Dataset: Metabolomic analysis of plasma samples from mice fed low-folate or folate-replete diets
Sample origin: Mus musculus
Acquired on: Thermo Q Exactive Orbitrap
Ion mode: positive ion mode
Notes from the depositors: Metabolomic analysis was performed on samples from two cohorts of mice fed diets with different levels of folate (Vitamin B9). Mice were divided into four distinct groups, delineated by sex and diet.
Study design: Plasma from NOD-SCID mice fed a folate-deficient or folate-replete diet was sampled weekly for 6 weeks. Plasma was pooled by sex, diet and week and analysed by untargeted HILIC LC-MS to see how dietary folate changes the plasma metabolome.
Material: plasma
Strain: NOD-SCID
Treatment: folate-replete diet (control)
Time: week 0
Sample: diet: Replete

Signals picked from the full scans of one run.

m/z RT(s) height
715.614 541 9.7e5
715.806 542 1.1e6
744.488 542 8.9e5
681.994 542 7.8e5
751.546 542 6.6e5
215.094 542 3.1e5
279.159 542 2.9e5
715.661 543 1.0e6
743.641 543 7.4e5
744.630 544 8.5e5
114.055 544 4.6e5
213.084 544 2.8e5
83.060 545 9.7e5
750.094 545 7.1e5
873.328 545 6.7e5
156.025 545 5.6e5
682.083 545 5.4e5
374.091 545 4.0e5
385.003 547 5.3e5
166.098 547 4.0e5
212.013 547 2.6e5
653.475 548 9.3e5
834.599 548 8.0e5
744.679 548 7.7e5
970.476 548 6.6e5
406.079 548 6.4e5
212.084 548 5.3e5
494.079 548 3.6e5
787.962 548 3.2e5
192.168 548 2.9e5
247.129 549 1.0e6
383.115 549 6.6e5
323.000 549 6.4e5
248.160 549 4.6e5
626.330 549 4.4e5
744.537 549 4.1e5
762.591 549 3.7e5
435.057 549 3.7e5
783.571 549 3.6e5
162.076 549 3.1e5
